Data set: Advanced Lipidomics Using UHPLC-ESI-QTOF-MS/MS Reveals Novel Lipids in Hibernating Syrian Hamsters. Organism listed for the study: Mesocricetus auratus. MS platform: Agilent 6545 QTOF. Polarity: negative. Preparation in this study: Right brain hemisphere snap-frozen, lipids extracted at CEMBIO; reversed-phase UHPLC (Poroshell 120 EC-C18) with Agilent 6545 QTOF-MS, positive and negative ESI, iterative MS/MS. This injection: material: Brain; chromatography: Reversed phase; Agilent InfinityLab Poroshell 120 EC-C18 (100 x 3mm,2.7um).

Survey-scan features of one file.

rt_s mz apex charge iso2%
178 638.366 5.2e2 - -
178 423.311 2.5e3 - -
178 415.320 2.0e3 - -
178 622.371 1.6e3 1 -
178 408.919 5.4e2 - -
178 85.029 5.2e2 - -
179 548.335 3.2e3 1 11
179 576.367 2.7e3 1 -
179 226.164 5.7e2 - -
180 413.301 6.3e2 - -
180 718.431 5.8e2 - -
180 545.369 7.0e2 - -
180 135.031 6.4e2 - -
180 508.303 9.5e2 - -
180 635.358 5.8e2 - -
180 692.379 5.4e2 - -
181 111.005 1.3e3 - -
181 408.312 1.1e3 - -
181 313.274 8.2e2 - -
181 692.450 8.5e2 - -
181 120.038 6.8e2 - -
181 417.288 6.4e2 - -
181 351.253 5.5e2 - -
183 522.319 1.3e3 1 -
183 680.389 6.0e2 - -
183 368.281 5.9e2 - -
183 504.310 4.9e2 - -
183 389.305 1.2e3 - -
183 417.332 1.0e3 - -
183 151.026 8.8e2 - -
183 407.316 7.1e2 - -
183 507.334 5.3e2 - -
184 436.282 3.0e3 1 -
184 533.454 2.8e3 1 -
184 1176.235 2.5e3 1 -
184 451.283 1.4e3 1 -
184 583.244 1.2e3 - -
184 663.522 1.2e3 1 -
184 321.242 9.7e2 - -
184 661.526 9.6e2 - -
184 541.233 6.9e2 - -
184 586.312 5.4e2 - -
184 365.235 5.3e2 - -
184 665.247 5.1e2 - -
185 674.367 2.4e3 1 -
185 564.330 2.2e3 1 -
185 501.241 2.0e3 1 -
185 433.331 1.8e3 - -
185 615.457 1.7e3 - -
185 481.401 1.4e3 1 -
185 340.208 1.2e3 - -
185 675.542 1.1e3 1 -
185 415.316 1.1e3 - -
185 363.230 9.1e2 - -
185 697.461 9.1e2 - -
185 485.348 8.4e2 - -
185 779.463 8.2e2 - -
185 351.220 7.8e2 - -
185 459.231 6.6e2 - -
185 377.228 6.4e2 - -
185 393.268 5.3e2 - -
186 578.346 1.9e3 1 -
186 567.329 8.8e2 - -
186 525.343 8.3e2 1 -
186 551.358 5.6e2 - -
186 571.348 5.1e2 - -
186 408.920 5.1e2 - -
186 353.305 5.0e2 - -
187 375.275 2.4e3 - -
187 562.351 7.1e2 - -
187 223.020 4.9e2 - -
188 581.348 1.3e3 - -
188 339.248 5.1e2 - -
189 981.517 5.6e2 - -
189 305.248 3.4e3 1 -
189 549.323 6.7e2 - -
189 411.322 6.2e2 - -
190 151.995 1.5e3 - -
190 555.514 8.2e2 - -
190 293.248 7.7e2 - -
190 295.263 6.8e2 - -
190 305.022 4.9e2 - -
191 477.298 1.9e3 1 -
191 636.351 1.8e3 1 -
191 382.296 1.7e3 - -
191 763.402 1.2e3 1 -
191 554.514 1.0e3 - -
191 787.440 6.7e2 - -
191 417.284 5.0e2 - -
191 461.323 4.9e2 - -
191 298.274 2.1e3 - -
191 537.342 6.2e2 - -
191 429.321 6.4e2 - -
191 441.320 6.2e2 - -
192 650.367 2.1e3 1 22
192 533.286 1.1e3 - -
192 531.352 7.1e2 - -
192 902.503 7.0e2 - -
192 615.288 5.8e2 - -
193 525.343 1.9e3 1 -
193 462.299 1.8e3 1 -
193 580.531 1.0e3 - -
193 410.917 5.2e2 - -
193 669.380 5.1e2 - -
193 487.324 4.9e2 - -
194 509.347 1.5e3 1 -
194 543.354 1.3e3 - -
194 559.348 1.1e3 - -
194 573.362 6.9e2 - -
194 571.349 6.7e2 - -
195 551.358 1.5e3 1 23
195 501.343 1.4e3 1 -
195 499.363 1.2e3 1 -
195 604.362 9.1e2 - -
195 385.307 6.2e2 - -
195 597.362 6.2e2 - -
195 321.240 5.9e2 - -
195 678.398 5.9e2 - -
196 667.489 2.7e3 1 -
196 1202.249 2.1e3 1 -
196 689.538 2.0e3 1 24
196 749.493 1.7e3 - -
196 507.417 1.5e3 1 -
196 389.246 1.4e3 - -
196 609.260 1.4e3 1 -
196 687.542 1.2e3 1 -
196 582.377 1.1e3 1 -
196 403.244 1.1e3 - -
196 831.494 8.6e2 1 -
196 608.360 6.3e2 - -
196 620.500 6.0e2 - -
196 419.285 5.8e2 - -
196 691.261 5.6e2 - -
196 471.249 5.0e2 - -
197 527.257 3.0e3 1 -
197 701.557 1.5e3 1 27
197 347.257 1.2e3 - -
197 377.236 1.1e3 - -
197 606.375 9.2e2 1 -
197 485.247 9.1e2 - -
197 366.226 8.7e2 - -
197 517.336 7.6e2 - -
197 576.330 6.8e2 - -
198 563.335 6.9e2 - -
198 421.280 5.6e2 - -
198 351.289 4.9e2 - -
198 477.357 4.9e2 - -
199 475.342 1.7e3 - -
199 527.358 1.4e3 1 -
199 489.321 9.8e2 - -
199 455.337 7.7e2 - -
199 478.298 6.9e2 - -
199 914.501 5.6e2 - -
200 491.336 2.3e3 - -
200 577.350 5.7e2 - -
200 413.304 5.5e2 - -
200 981.519 5.4e2 - -
201 886.508 7.0e2 - -
201 884.492 5.4e2 - -
201 866.574 5.4e2 - -
201 180.975 4.9e2 - -
202 480.312 2.6e3 - -
202 324.291 2.6e3 1 -
202 503.319 9.2e2 - -
202 433.322 8.0e2 - -
202 360.267 5.1e2 - -
202 520.311 6.9e2 - -
202 698.422 5.8e2 - -
202 965.522 5.5e2 - -
202 367.285 5.0e2 - -
202 524.431 9.7e2 - -
202 585.364 8.6e2 1 -
202 403.304 5.5e2 - -
203 608.393 6.5e2 - -
203 680.413 5.8e2 - -
203 441.278 1.1e3 - -
203 374.275 6.4e2 - -
203 127.076 5.4e2 - -
203 116.972 4.9e2 - -
204 613.540 2.7e3 1 -
204 375.272 2.6e3 1 35
204 395.278 1.4e3 - -
204 541.373 8.1e2 - -
204 601.351 8.1e2 1 -
204 423.271 6.9e2 - -
204 396.279 6.3e2 - -
204 469.027 5.8e2 - -
204 525.379 5.2e2 - -
204 585.509 2.8e3 1 -
204 599.525 1.6e3 1 -
204 397.275 1.5e3 - -
204 590.349 7.1e2 - -
204 707.544 5.2e2 - -
205 401.301 1.7e3 1 -
205 292.203 5.6e2 - -
206 564.331 1.5e3 1 -
206 120.040 5.7e2 - -
206 596.356 3.3e3 1 -
206 546.319 2.4e3 1 -
206 566.344 9.3e2 - -
206 414.295 6.7e2 - -
206 519.276 6.5e2 - -
206 646.332 6.5e2 - -
206 552.330 6.0e2 - -
206 309.172 5.2e2 - -
207 664.381 1.9e3 1 -
207 338.268 1.0e3 - -
207 652.382 7.9e2 - -
207 634.372 6.7e2 - -
207 131.034 6.4e2 - -
207 666.397 6.3e2 1 -
207 714.399 6.0e2 - -
207 239.067 5.8e2 - -
207 620.357 5.0e2 - -
207 746.383 7.9e2 1 -
207 684.387 5.6e2 - -
208 413.291 2.1e3 - -
208 395.315 1.3e3 1 -
208 447.310 8.3e2 - -
208 553.335 7.5e2 - -
209 534.327 3.6e3 1 -
209 610.372 2.5e3 1 -
209 588.328 2.5e3 1 -
209 516.338 1.5e3 - -
209 670.330 1.5e3 1 -
209 560.335 1.4e3 1 -
209 585.325 9.7e2 - -
209 752.333 6.5e2 - -
209 521.277 5.1e2 - -
209 578.346 1.7e3 1 -
209 660.349 7.6e2 - -
209 403.317 6.9e2 - -
209 834.336 5.0e2 - -
210 327.290 6.0e2 - -
211 476.345 1.1e3 - -
211 355.282 8.3e2 - -
211 380.316 6.4e2 - -
211 127.054 6.1e2 - -
211 613.541 2.2e3 - -
211 391.233 1.8e3 1 -
211 396.279 1.7e3 - -
211 325.275 1.7e3 1 -
211 615.366 1.4e3 1 -
211 698.403 8.8e2 - -
211 394.281 8.1e2 - -
211 421.277 6.0e2 - -
211 102.932 5.0e2 - -
211 471.279 5.0e2 - -
212 395.279 3.4e3 - -
212 413.234 2.0e3 1 -
212 422.274 1.7e3 - -
212 326.187 1.2e3 - -
212 351.251 9.3e2 - -
212 449.257 8.5e2 - -
212 353.305 5.0e2 - -
212 502.291 4.8e2 - -
213 585.509 3.2e3 1 -
213 644.316 2.8e3 1 -
213 707.545 2.4e3 1 -
213 319.231 2.1e3 - -
213 257.239 1.9e3 - -
213 409.242 1.8e3 1 26
213 667.532 1.5e3 - -
213 374.276 1.5e3 - -
213 726.318 1.2e3 1 -
213 441.277 1.2e3 - -
213 1024.041 1.2e3 - -
213 340.203 1.0e3 - -
213 808.321 9.6e2 - -
213 659.546 9.3e2 - -
213 312.171 9.1e2 - -
213 531.268 7.6e2 - -
213 687.538 7.2e2 - -
213 530.271 5.8e2 - -
213 800.475 4.9e2 - -
214 527.358 2.5e3 - -
214 530.333 9.8e2 - -
214 608.392 8.7e2 - -
214 487.326 8.4e2 - -
214 503.315 6.9e2 - -
214 553.353 6.8e2 - -
214 567.389 5.7e2 - -
215 435.287 1.6e3 - -
216 451.337 1.3e3 - -
216 353.269 6.6e2 - -
216 799.476 6.5e2 - -
216 485.348 5.3e2 - -
217 511.358 2.6e3 1 -
217 372.312 7.1e2 - -
217 509.348 1.4e3 - -
217 433.329 1.2e3 - -
218 588.328 9.8e2 - -
218 183.004 6.0e2 - -
218 833.482 5.4e2 - -
220 477.358 1.7e3 1 -
220 592.362 1.5e3 1 -
220 604.397 1.3e3 1 -
220 751.475 6.5e2 - -
220 145.050 5.7e2 - -
220 110.007 5.6e2 - -
221 417.322 1.6e3 - -
221 375.291 1.3e3 - -
221 403.306 1.1e3 - -
221 497.347 6.8e2 - -
222 606.377 1.0e3 1 -
222 513.345 5.8e2 - -
222 530.325 5.2e2 - -
222 391.262 4.9e2 - -
222 143.991 5.4e2 - -
223 413.299 7.9e2 - -
223 532.339 7.5e2 - -
223 735.478 7.0e2 1 -
223 870.512 6.9e2 - -
223 644.394 6.5e2 - -
223 523.362 6.0e2 - -
223 223.019 5.5e2 - -
223 757.464 5.3e2 - -
223 157.123 3.5e3 - -
223 630.377 2.5e3 1 -
223 499.363 9.5e2 - -
223 473.326 8.4e2 1 -
223 580.362 7.5e2 - -
223 297.274 7.0e2 - -
223 872.526 5.7e2 - -
223 357.279 5.6e2 - -
223 146.967 5.1e2 - -
224 99.971 1.2e3 - -
225 514.336 6.9e2 - -
225 417.286 7.4e2 - -
225 399.322 1.6e3 - -
225 111.004 1.3e3 - -
225 863.511 6.6e2 - -
225 593.020 6.0e2 - -
225 512.363 9.1e2 - -
225 860.494 5.2e2 - -
226 408.284 5.4e2 - -
227 862.509 1.1e3 - -
227 441.322 6.1e2 - -
227 746.462 5.0e2 - -
227 417.330 2.1e3 1 -
228 491.337 3.6e3 1 -
228 587.379 8.7e2 - -
228 469.027 6.7e2 - -
228 102.964 6.0e2 - -
228 512.355 5.6e2 - -
229 363.291 6.4e2 - -
229 124.966 6.2e2 - -
229 817.485 5.4e2 - -
229 815.473 8.3e2 - -
229 127.076 6.8e2 - -
230 511.016 6.8e2 - -
230 282.279 6.7e2 - -
230 183.004 5.2e2 - -
230 402.322 1.1e3 - -
230 485.303 8.5e2 - -
230 630.420 4.9e2 - -
230 509.348 2.7e3 1 -
230 171.102 9.6e2 - -
230 449.327 8.7e2 - -
230 669.400 5.8e2 - -
231 477.357 1.8e3 1 -
231 644.393 1.8e3 1 -
231 643.405 7.4e2 - -
231 512.323 6.3e2 - -
231 403.264 5.7e2 - -
231 185.154 4.8e2 - -
232 529.388 1.0e3 1 -
232 226.164 5.3e2 - -
232 401.305 5.2e2 - -
232 180.939 4.9e2 - -
232 416.324 1.1e3 - -
232 513.379 9.6e2 - -
233 333.279 1.3e3 1 -
233 515.352 9.8e2 - -
233 124.966 4.9e2 - -
233 413.306 2.1e3 1 -
233 578.349 8.9e2 - -
233 632.392 6.3e2 - -
233 628.321 6.2e2 - -
233 898.504 5.0e2 - -
234 546.317 9.2e2 1 -
234 949.529 7.5e2 - -
234 864.520 5.1e2 - -
234 468.282 1.6e3 - -
234 866.576 1.6e3 1 -
234 715.972 7.9e2 - -
234 368.317 5.0e2 - -
236 882.570 1.6e3 1 -
236 519.285 6.1e2 - -
236 931.518 5.8e2 1 -
236 116.972 4.9e2 - -
236 363.291 1.7e3 - -
236 394.330 6.9e2 - -
236 850.580 1.2e3 1 -
236 473.324 5.9e2 - -
238 529.273 3.2e3 1 -
238 719.618 3.1e3 1 -
238 703.573 3.1e3 1 20
238 1204.265 2.5e3 - -
238 611.276 2.0e3 1 -
